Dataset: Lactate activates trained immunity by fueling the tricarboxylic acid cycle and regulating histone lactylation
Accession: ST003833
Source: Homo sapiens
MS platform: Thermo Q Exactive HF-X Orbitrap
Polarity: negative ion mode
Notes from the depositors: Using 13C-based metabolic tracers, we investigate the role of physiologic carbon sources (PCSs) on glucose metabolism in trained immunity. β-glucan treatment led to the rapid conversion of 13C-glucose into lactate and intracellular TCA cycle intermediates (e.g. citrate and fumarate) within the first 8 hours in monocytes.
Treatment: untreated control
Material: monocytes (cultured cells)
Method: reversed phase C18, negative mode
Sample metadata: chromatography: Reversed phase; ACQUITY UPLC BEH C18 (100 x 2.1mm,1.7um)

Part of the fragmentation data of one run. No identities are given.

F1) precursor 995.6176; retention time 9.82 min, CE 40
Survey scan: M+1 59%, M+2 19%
intense, 30-100%: [279.233; 476.279]
moderate, 5-30%: [78.959; 303.808; 196.039; 140.013]
faint, 0-5%: [431.927; 392.020; 605.280; 185.836; 566.724; 463.529; 257.848; 411.077; 314.757]

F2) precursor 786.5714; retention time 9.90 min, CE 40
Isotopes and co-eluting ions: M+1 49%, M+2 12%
intense, 30-100%: [279.233; 726.550]
moderate, 5-30%: [303.799; 78.959; 464.314; 595.879; 595.557]
faint, 0-5%: [231.865; 163.208; 144.192; 394.324; 138.010; 149.866; 278.968; 197.224; 101.025; 84.998; 344.920]

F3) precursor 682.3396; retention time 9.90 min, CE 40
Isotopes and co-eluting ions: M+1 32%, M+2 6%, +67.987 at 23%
intense, 30-100%: [112.986]
moderate, 5-30%: [303.802; 78.959]
faint, 0-5%: [235.750; 554.325; 255.235; 152.996; 113.054; 217.819; 154.114; 87.870; 98.021; 55.895]

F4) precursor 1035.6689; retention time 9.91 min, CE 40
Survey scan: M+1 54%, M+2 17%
intense, 30-100%: [480.310; 255.233; 303.799]
moderate, 5-30%: [540.328; 225.224; 731.267; 365.977; 144.918; 335.291; 151.187; 314.949; 270.136; 242.967]

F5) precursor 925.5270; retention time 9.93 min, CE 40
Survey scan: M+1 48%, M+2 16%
intense, 30-100%: [78.959; 171.007]
moderate, 5-30%: [279.234; 925.524; 152.996; 281.249; 303.805; 697.490; 96.970]
faint, 0-5%: [415.227; 643.593; 335.330; 245.948; 133.858; 274.909; 388.416; 151.947; 372.738; 262.830; 359.002]

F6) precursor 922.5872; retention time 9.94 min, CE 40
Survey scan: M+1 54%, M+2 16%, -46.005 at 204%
intense, 30-100%: [283.265; 922.589; 78.959; 790.543; 303.790; 327.235; 303.810; 112.986]
moderate, 5-30%: [152.996; 307.327; 772.829; 825.270; 283.248; 239.938; 100.994; 406.156; 156.128]

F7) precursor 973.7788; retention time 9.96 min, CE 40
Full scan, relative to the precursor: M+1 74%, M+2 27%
intense, 30-100%: [327.234; 645.534; 627.524]
moderate, 5-30%: [283.244; 255.233; 452.280; 303.794]
faint, 0-5%: [391.235; 78.959; 609.513; 373.224; 196.038; 229.197]

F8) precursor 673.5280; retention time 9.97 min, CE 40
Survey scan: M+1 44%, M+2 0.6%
intense, 30-100%: [327.234; 283.244]
moderate, 5-30%: [59.014; 303.793; 229.197]
faint, 0-5%: [557.375; 469.394; 529.886; 645.745; 451.674; 64.945; 91.031]

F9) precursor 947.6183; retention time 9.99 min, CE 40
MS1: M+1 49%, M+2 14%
intense, 30-100%: [255.233; 452.279]
moderate, 5-30%: [78.959; 196.039]
faint, 0-5%: [140.012; 303.790; 152.996]

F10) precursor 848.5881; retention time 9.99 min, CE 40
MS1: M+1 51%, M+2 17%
intense, 30-100%: [281.249; 506.328; 327.233; 303.796]
moderate, 5-30%: [78.959; 283.244; 329.372; 63.901; 97.970; 311.370; 425.768; 594.113; 291.276; 130.118]

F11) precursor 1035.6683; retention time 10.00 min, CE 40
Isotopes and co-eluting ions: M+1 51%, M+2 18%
intense, 30-100%: [255.234; 480.311]
moderate, 5-30%: [78.959; 540.332; 224.070]
faint, 0-5%: [152.996; 168.044]

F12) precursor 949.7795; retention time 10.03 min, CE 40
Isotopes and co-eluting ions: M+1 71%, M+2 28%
intense, 30-100%: [303.234; 645.535; 627.524]
moderate, 5-30%: [303.806]
faint, 0-5%: [259.244; 609.513; 303.785; 391.236; 255.232; 435.423; 608.117; 438.129; 699.521; 676.839; 939.867; 334.787]
